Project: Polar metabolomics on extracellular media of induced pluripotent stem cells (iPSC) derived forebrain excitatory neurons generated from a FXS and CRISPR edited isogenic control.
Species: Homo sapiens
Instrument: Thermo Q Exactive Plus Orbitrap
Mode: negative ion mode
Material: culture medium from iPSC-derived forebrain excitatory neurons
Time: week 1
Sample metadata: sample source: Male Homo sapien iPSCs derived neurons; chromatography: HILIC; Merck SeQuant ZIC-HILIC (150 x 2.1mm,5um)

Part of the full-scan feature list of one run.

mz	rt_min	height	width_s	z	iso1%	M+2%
83.024	5.77	1.8e6	6	-	-	-
109.039	5.77	1.7e6	6	-	-	-
164.071	5.77	1.5e6	30	-	-	-
238.089	5.77	1.3e6	18	-	-	-
122.975	5.77	1.1e6	14	-	-	-
92.024	5.77	7.7e5	8	-	-	-
114.055	5.77	7.1e5	6	-	-	-
136.051	5.77	6.0e5	8	-	-	-
93.033	5.77	5.1e5	10	-	-	-
82.040	5.77	4.3e5	11	-	-	-
131.083	5.77	4.3e5	7	-	-	-
158.046	5.77	2.9e5	21	-	-	-
116.024	5.77	2.9e5	7	-	-	-
130.086	5.79	1.1e8	16	1	7	-
79.955	5.79	1.1e6	10	-	-	-
478.189	5.79	3.0e5	14	-	-	-
128.034	5.81	7.6e6	18	1	6	-
79.954	5.81	1.0e6	7	-	-	-
148.043	5.81	9.3e5	6	-	-	-
137.103	5.81	3.5e5	20	-	-	-
94.979	5.84	1.7e6	20	-	-	-
130.091	5.84	8.1e5	7	-	-	-
76.969	5.88	4.9e5	13	-	-	-
83.024	5.91	2.2e6	6	-	-	-
131.035	5.91	1.9e6	11	-	-	-
89.023	5.91	1.6e6	42	-	-	-
91.029	5.91	1.5e6	26	-	-	-
121.051	5.91	1.4e6	11	-	-	-
120.056	5.91	1.3e6	21	1	7	-
130.040	5.91	1.1e6	10	-	-	-
134.035	5.91	1.1e6	21	-	-	-
133.051	5.91	1.1e6	21	1	7	23
82.028	5.91	9.3e5	18	-	-	-
114.055	5.91	6.4e5	6	1	8	-
110.035	5.91	5.9e5	6	-	-	-
149.046	5.91	5.5e5	14	-	-	-
160.051	5.91	4.6e5	11	-	-	-
214.073	5.91	3.7e5	10	-	-	-
161.046	5.91	3.7e5	16	-	-	-
201.078	5.91	3.5e5	10	-	-	-
183.067	5.91	3.1e5	18	-	-	-
225.089	5.91	3.1e5	3	-	-	-
164.046	5.91	3.0e5	6	-	-	-
117.020	5.91	2.9e5	10	-	-	-
138.030	5.91	2.8e5	6	-	-	-
152.046	5.91	2.7e5	6	-	-	-
516.224	5.93	3.3e5	10	1	22	-
148.043	5.95	2.2e6	14	-	-	-
130.082	5.95	2.7e5	6	-	-	-
80.964	5.98	4.9e5	40	-	-	-
76.969	5.98	4.9e5	11	-	-	-
106.980	5.98	3.8e5	13	-	-	-
203.082	6.00	1.1e7	17	1	11	-
497.173	6.00	3.4e6	10	1	19	8
411.057	6.01	4.0e5	10	1	14	12
322.069	6.05	9.7e5	9	1	9	5
463.164	6.05	5.1e5	10	1	23	3
130.040	6.07	4.0e5	6	-	-	-
114.055	6.10	5.9e5	13	1	7	-
225.064	6.10	3.3e5	16	-	-	-
106.980	6.22	4.4e5	62	-	-	-
145.051	6.24	2.1e6	14	-	-	-
109.039	6.24	2.1e6	26	-	-	-
82.028	6.24	6.9e5	48	-	-	-
137.035	6.24	3.3e5	25	-	-	-
132.056	6.27	2.4e6	38	-	-	-
83.024	6.27	1.5e6	39	-	-	-
130.040	6.27	8.2e5	14	-	-	-
145.051	6.31	1.5e6	10	-	-	-
166.053	6.31	1.1e6	9	-	-	-
174.076	6.39	5.1e5	19	-	-	-
122.975	6.44	7.6e5	38	-	-	-
172.957	6.46	4.6e5	49	-	-	-
106.040	6.48	7.6e6	22	-	-	-
118.040	6.48	1.1e6	58	1	6	-
130.040	6.48	7.9e5	14	-	-	-
120.056	6.48	7.9e5	10	-	-	-
148.051	6.48	7.8e5	26	-	-	-
94.979	6.51	2.4e6	38	-	-	-
76.969	6.53	6.3e5	30	-	-	-
116.066	6.56	3.8e5	6	-	-	-
186.113	6.60	3.9e5	43	-	-	-
116.070	6.65	6.6e7	16	1	0	-
117.074	6.65	3.7e6	16	1	3	-
114.055	6.65	2.3e6	7	-	-	-
93.033	6.65	5.3e5	60	-	-	-
132.056	6.67	1.7e6	11	-	-	-
128.071	6.70	7.2e5	11	-	-	-
80.964	6.70	4.6e5	81	-	-	-
172.061	6.72	3.9e6	20	1	8	-
89.023	6.72	1.2e6	33	-	-	-
122.975	6.72	7.7e5	10	-	-	-
306.120	6.75	7.5e5	16	-	-	-
76.969	6.77	6.7e5	4	-	-	-
340.104	6.77	6.6e5	13	1	15	3
128.071	6.77	6.1e5	10	-	-	-
94.979	6.82	2.9e6	21	-	-	-
134.046	6.82	4.9e5	109	-	-	-
169.097	6.82	3.9e5	62	1	14	-
132.056	6.84	1.4e6	4	-	-	-
